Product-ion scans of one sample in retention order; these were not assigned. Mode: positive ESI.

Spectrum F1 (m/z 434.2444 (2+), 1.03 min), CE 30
strong (>30%): 135.0802 120.0887 119.0853
medium (5-30%): 417.2209 376.2593 334.7277 137.0870 136.0836 129.0545 121.0917
weak (<5%): 284.6829 202.1084 123.1165 102.0916

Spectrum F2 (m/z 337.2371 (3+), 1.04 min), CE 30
strong (>30%): 778.3959 337.2400 123.1172

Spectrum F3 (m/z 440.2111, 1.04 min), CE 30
strong (>30%): 440.2089
medium (5-30%): 243.7377 180.1665 176.0925 142.0668 88.1118

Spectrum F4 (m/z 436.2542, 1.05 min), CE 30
strong (>30%): 377.2618 376.2611 303.1194 120.0889
medium (5-30%): 413.8414 335.7339 230.2722 170.9879 144.1606 72.9271 71.1003 59.0602

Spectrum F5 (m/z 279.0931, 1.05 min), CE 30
strong (>30%): 279.0909 149.0229
medium (5-30%): 164.0230 109.1013 107.9815

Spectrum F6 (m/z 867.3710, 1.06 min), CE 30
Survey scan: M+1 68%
strong (>30%): 453.1669
medium (5-30%): 454.1699 437.1933 184.0728
weak (<5%): 394.7592 166.9777 102.9272

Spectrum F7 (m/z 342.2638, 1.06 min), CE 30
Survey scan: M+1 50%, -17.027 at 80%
strong (>30%): 342.2634 88.1121
medium (5-30%): 204.6742 131.6713 125.3788 84.1491 80.2179 75.5322 71.9196

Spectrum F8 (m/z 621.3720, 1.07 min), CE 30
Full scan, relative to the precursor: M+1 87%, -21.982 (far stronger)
strong (>30%): 621.3775 184.1694
medium (5-30%): 467.3457 298.2016 195.8387

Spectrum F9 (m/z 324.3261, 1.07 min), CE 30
strong (>30%): 324.3261
medium (5-30%): 190.5959 179.1085 153.0911 66.1097 58.3597

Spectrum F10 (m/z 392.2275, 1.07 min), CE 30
strong (>30%): 376.2594
weak (<5%): 376.1977 149.0235 88.1118

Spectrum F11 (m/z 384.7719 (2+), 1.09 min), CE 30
strong (>30%): 384.7717 334.7278 102.0911
medium (5-30%): 585.3725 444.0087 335.2307 314.7104 285.1859 284.6846 184.1350 123.1170 97.0647 88.1120 81.0697

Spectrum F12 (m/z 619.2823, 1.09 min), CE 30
strong (>30%): 445.9065 205.0797 184.0766
medium (5-30%): 248.8226 164.0415 118.8545 74.9821

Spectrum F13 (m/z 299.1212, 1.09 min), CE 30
strong (>30%): 281.1113
medium (5-30%): 248.2451 226.6142 112.6410 109.5402 79.9748 52.6887

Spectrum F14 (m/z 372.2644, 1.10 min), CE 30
strong (>30%): 372.2649 272.1771 142.8378 96.1209 88.1119

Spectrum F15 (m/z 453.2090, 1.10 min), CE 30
strong (>30%): 381.1892 299.2046 298.2026 283.1150 167.1609 166.1590
medium (5-30%): 74.0413

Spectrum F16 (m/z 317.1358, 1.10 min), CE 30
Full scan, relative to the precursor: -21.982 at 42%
strong (>30%): 317.1375 102.0914
medium (5-30%): 280.0518 52.9717

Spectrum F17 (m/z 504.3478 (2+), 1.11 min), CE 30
strong (>30%): 504.3485
medium (5-30%): 824.5278 585.3720 454.3014 353.7566 341.2420 335.2299 334.7276 312.7154 202.1078 184.1699 140.1432 123.1173 119.0858

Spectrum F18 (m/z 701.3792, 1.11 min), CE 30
strong (>30%): 287.1758 184.0720
medium (5-30%): 575.2841 437.1934 424.6923 391.3169 339.7116 87.0454

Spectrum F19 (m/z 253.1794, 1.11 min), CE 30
strong (>30%): 253.1819 137.3907 95.0853 67.7871 61.1160 54.7763 50.7847

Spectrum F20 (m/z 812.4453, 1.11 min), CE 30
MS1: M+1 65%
strong (>30%): 398.2412
medium (5-30%): 184.0725
weak (<5%): 399.2462 343.1403 184.1691

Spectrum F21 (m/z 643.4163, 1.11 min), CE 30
strong (>30%): 643.4224 298.2015 216.1229
medium (5-30%): 499.3027 228.1966 184.0737 173.0630 71.9081

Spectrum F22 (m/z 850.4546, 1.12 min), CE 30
strong (>30%): 437.1934
weak (<5%): 119.0853

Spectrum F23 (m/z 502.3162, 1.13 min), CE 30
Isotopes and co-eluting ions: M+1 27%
strong (>30%): 88.1120

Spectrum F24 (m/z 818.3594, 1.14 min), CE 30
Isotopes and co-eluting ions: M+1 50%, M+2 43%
strong (>30%): 113.0595
medium (5-30%): 184.0735 173.0959
weak (<5%): 704.2232 318.8603 305.1539 152.0056 133.0658

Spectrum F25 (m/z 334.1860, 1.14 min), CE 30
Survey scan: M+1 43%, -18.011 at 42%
strong (>30%): 297.0046 287.9621 253.1326 131.0699 115.0764 113.0599 97.0646 64.0284 50.9940

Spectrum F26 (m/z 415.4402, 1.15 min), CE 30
strong (>30%): 119.0854
medium (5-30%): 120.0886
weak (<5%): 135.0803

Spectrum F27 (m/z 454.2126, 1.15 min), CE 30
strong (>30%): 363.4168 284.1190 211.0945

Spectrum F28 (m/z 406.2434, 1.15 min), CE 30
strong (>30%): 327.9080 133.1450 65.6161 58.4004 55.8587 54.5666 54.1308

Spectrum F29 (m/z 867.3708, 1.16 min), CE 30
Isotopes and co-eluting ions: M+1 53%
strong (>30%): 453.1672
medium (5-30%): 437.1932 184.0733
weak (<5%): 609.7078 510.7337 454.1698 327.8037

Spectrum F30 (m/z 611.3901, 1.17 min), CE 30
strong (>30%): 611.3884 562.4135 558.3105 529.3101 135.1246 87.9507

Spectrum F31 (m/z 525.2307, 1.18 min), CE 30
strong (>30%): 525.2324 165.9449
medium (5-30%): 404.4444 359.9193 110.0720 102.0447

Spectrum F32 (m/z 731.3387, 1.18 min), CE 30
strong (>30%): 437.1934 184.0723
medium (5-30%): 529.9653 330.1118 219.2656

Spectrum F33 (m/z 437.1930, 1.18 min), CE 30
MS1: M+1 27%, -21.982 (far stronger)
strong (>30%): 437.1932
weak (<5%): 303.1203

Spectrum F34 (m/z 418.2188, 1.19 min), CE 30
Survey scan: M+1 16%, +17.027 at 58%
strong (>30%): 120.0886 119.0852
medium (5-30%): 121.0919
weak (<5%): 136.0839 135.0809 134.0684 122.0955

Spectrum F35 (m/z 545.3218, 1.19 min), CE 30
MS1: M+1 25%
strong (>30%): 131.1175
weak (<5%): 405.3402 119.0853

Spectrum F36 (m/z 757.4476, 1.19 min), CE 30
strong (>30%): 757.4463 543.3300 298.2016 260.1492 216.1227 123.1171
medium (5-30%): 669.4366 437.1933 184.0736 166.1601 163.0862 159.0653 139.1780 84.0813

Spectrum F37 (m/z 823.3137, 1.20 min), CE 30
strong (>30%): 823.3100 437.1928
medium (5-30%): 751.2912 446.6576 277.3264 184.0738 145.1676 113.0597

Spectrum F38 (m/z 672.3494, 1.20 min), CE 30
strong (>30%): 184.0731
medium (5-30%): 609.8276 333.9674 103.1362 93.9017
weak (<5%): 202.9760

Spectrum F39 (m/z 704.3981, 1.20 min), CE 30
strong (>30%): 289.1913 184.0732
medium (5-30%): 437.1930 316.1011 290.1982 283.7344 215.8603

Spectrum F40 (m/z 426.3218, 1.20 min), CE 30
strong (>30%): 399.6906 326.3057 132.8524 88.1119 84.8774

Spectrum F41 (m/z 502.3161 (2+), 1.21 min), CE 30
strong (>30%): 504.8497 504.3499 334.7274 113.0593
medium (5-30%): 585.3754 485.2862 454.3030 353.7534 341.2419 312.7157 202.1077 140.1435 119.0857 118.1226

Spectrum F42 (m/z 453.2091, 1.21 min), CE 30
strong (>30%): 381.1883 341.3041 283.1166

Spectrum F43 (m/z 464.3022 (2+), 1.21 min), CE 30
strong (>30%): 464.3059 356.7418 216.1233 123.1168 102.0913
medium (5-30%): 478.0168 188.3874 124.5022 117.9255

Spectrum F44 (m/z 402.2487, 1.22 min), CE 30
strong (>30%): 186.8553 166.8274 133.1772 76.0591 64.0184 61.9150

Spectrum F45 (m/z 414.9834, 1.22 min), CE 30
strong (>30%): 119.0854
weak (<5%): 135.0803

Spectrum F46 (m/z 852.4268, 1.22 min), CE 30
strong (>30%): 438.1967 437.1933
weak (<5%): 439.2001

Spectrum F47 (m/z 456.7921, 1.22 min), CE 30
strong (>30%): 456.7892 334.7289 284.6844 246.1358 202.1066 119.0858 88.1120
medium (5-30%): 267.0215 244.1503 134.9565 81.8902

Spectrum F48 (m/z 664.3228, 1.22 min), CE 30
strong (>30%): 184.0730 170.0556 139.9794 81.0696

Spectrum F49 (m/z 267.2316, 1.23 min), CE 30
strong (>30%): 250.2173 192.1753 169.0858
medium (5-30%): 217.2412 200.0203 135.1167

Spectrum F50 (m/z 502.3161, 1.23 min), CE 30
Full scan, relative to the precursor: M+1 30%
strong (>30%): 88.1120

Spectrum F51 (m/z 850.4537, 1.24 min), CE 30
strong (>30%): 437.1931
weak (<5%): 119.0851

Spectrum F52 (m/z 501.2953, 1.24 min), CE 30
strong (>30%): 88.1119
medium (5-30%): 87.0915

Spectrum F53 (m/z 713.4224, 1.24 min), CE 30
strong (>30%): 298.2018 216.1226
medium (5-30%): 655.5174 499.3049 365.0811 311.3819 285.1790 204.1298 184.0725 159.0649 135.0595 123.1171 84.0812

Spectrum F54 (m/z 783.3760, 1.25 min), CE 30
strong (>30%): 751.6085 554.1653 437.1954 184.0734

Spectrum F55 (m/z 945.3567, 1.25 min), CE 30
strong (>30%): 471.1290 184.0722
medium (5-30%): 350.2093 185.6991 162.2676 100.7114

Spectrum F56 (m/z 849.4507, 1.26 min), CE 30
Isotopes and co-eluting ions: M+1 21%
strong (>30%): 120.0888 119.0853
medium (5-30%): 437.1972 435.1957 314.0278 244.8349 184.0735 147.0630 136.0842 135.0807 121.0924

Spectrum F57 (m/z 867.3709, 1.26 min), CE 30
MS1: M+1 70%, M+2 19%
strong (>30%): 453.1665
medium (5-30%): 437.1962 184.0734
weak (<5%): 454.1727 152.0160

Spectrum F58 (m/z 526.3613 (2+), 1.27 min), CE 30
strong (>30%): 868.5500 526.3604
medium (5-30%): 869.5532 585.3755 567.3630 485.2852 385.2727 376.2688 375.7671 334.7263 284.1856 202.1071 184.1693 123.1168

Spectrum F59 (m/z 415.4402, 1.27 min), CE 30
strong (>30%): 119.0853
medium (5-30%): 120.0886
weak (<5%): 135.0802

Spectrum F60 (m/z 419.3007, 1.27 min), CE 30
strong (>30%): 312.7150 273.0179 236.1045 120.0890 119.0856 69.0698

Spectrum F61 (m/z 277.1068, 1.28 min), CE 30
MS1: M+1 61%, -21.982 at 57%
strong (>30%): 234.9839 147.0265 109.1014 97.0646

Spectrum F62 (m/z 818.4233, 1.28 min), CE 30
strong (>30%): 184.0729 119.0855
medium (5-30%): 747.7968 685.3728 528.3411

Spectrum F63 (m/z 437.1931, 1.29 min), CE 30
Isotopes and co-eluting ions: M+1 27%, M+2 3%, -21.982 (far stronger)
strong (>30%): 437.1932
weak (<5%): 303.1190

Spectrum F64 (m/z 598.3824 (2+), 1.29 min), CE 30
strong (>30%): 598.3821
medium (5-30%): 1013.6106 1012.5964 729.4221 679.1224 548.3377 447.7887 310.7275 202.1071 184.2253 184.1698

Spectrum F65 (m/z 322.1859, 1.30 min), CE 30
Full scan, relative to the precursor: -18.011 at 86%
strong (>30%): 295.8598 93.1068 81.0694 74.0755

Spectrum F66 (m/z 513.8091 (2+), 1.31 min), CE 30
strong (>30%): 513.8091 406.7448 216.1234 123.1167 119.0856
medium (5-30%): 843.4489 729.4213 407.2507 356.7054 346.1493 334.7261 202.1064 184.1684 184.0727

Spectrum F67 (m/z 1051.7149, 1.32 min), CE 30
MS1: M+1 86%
strong (>30%): 1051.7151
medium (5-30%): 868.5544 750.5265 668.4479 467.3487 385.2686 202.1068 184.1694
weak (<5%): 585.3795 324.3953 302.1967 166.1588 123.1161 116.8577

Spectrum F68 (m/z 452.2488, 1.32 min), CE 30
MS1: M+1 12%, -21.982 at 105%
strong (>30%): 240.1161 222.9724 200.2504 178.0517 119.0842 99.0437

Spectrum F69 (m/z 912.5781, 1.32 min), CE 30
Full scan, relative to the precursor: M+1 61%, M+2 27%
strong (>30%): 912.5818 184.0732
medium (5-30%): 806.6591 300.9492 285.1824 251.2903 246.1335 184.1697 164.8594

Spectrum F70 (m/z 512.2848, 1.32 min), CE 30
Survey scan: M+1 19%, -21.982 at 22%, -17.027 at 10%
strong (>30%): 323.4910 102.4622 74.8560 72.6706

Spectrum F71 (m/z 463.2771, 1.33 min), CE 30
strong (>30%): 398.7234 390.9671 356.7398 334.7232 216.1234 152.8481 120.0891 119.0853 88.1122 59.0606
medium (5-30%): 193.1426 55.8983

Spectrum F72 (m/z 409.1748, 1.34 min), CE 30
strong (>30%): 409.1747
medium (5-30%): 123.1167
weak (<5%): 191.9868

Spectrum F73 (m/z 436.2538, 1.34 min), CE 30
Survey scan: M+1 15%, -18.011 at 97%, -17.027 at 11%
strong (>30%): 319.2775 303.1215 236.9986 174.9394 113.0604 99.0437

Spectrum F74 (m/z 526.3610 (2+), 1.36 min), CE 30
strong (>30%): 868.5498 526.3608
medium (5-30%): 869.5543 585.3717 567.3602 467.3472 385.2689 376.2661 375.7674 334.7266 284.1856 202.1068 128.1068 123.1165

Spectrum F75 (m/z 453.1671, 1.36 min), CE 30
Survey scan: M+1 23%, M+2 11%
strong (>30%): 453.1698
medium (5-30%): 418.1699 351.8846 85.9795

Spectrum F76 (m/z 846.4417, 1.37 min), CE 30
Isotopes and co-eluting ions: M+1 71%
strong (>30%): 184.0732
medium (5-30%): 687.3311 119.0860 111.9775

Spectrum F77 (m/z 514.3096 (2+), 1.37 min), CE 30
strong (>30%): 514.3094 406.7491 360.1652 335.2294 334.7285 216.1223 202.1080 123.1167
medium (5-30%): 729.4255 585.3737 485.2833 407.2503 306.2010 119.0854

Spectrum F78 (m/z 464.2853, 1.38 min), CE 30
strong (>30%): 334.7276 284.6852 216.1238 191.1900 123.1169 114.0740 99.0440

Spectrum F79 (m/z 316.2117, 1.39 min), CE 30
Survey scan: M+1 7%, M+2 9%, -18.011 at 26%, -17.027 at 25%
strong (>30%): 316.2134 216.1232 123.1161 102.0911
medium (5-30%): 281.0007 176.0924 147.8581

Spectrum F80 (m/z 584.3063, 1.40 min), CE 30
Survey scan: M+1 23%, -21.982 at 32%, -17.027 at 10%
strong (>30%): 334.7338 175.4156 116.9721 95.5292 80.6625 66.5496

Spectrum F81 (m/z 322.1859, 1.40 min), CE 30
strong (>30%): 266.2279 111.0797 97.0649 63.9046

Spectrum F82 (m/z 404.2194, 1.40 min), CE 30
strong (>30%): 331.1305 232.7410 205.8678 88.1119

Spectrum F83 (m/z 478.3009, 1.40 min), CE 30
strong (>30%): 317.2068 119.0851 99.0442
medium (5-30%): 179.8071

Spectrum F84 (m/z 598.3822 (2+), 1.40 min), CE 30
strong (>30%): 598.3842
medium (5-30%): 1012.6008 729.4122 548.8360 548.3410 520.2318 498.2925 448.2917 447.7903 406.7515 394.0738 356.7046 184.1701

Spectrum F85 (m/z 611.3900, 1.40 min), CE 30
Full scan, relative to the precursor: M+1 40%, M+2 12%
strong (>30%): 611.3909 529.3118
medium (5-30%): 465.3024 202.1080 124.9755 123.1168 97.9955 65.9876

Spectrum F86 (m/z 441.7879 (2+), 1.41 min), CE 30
strong (>30%): 699.4041 441.7876 334.7276 216.1227 123.1166 102.0911
medium (5-30%): 700.4056 586.3818 585.3743 485.2854 335.2289 284.1855 234.1772 202.1074

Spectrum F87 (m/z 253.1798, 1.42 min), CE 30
strong (>30%): 253.1766 157.1845 111.0800 109.1008 95.0859 72.0823

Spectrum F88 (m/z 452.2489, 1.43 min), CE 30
strong (>30%): 217.1039 201.1142 163.1339 145.1219

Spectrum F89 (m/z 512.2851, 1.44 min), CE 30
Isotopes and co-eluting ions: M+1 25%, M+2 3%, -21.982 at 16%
strong (>30%): 484.7583 257.0708 178.0259 117.8398

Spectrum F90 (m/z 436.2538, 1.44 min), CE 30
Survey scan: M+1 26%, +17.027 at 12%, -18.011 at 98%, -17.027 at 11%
strong (>30%): 390.1931 201.1306 136.0376 119.0859 113.0596 106.8729 97.0646 91.9464 63.9749

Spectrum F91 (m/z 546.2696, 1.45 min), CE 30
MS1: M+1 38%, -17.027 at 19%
strong (>30%): 119.0853
medium (5-30%): 363.0041 97.0646 88.1114

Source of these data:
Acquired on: Thermo Orbitrap ID-X Tribrid
Sample: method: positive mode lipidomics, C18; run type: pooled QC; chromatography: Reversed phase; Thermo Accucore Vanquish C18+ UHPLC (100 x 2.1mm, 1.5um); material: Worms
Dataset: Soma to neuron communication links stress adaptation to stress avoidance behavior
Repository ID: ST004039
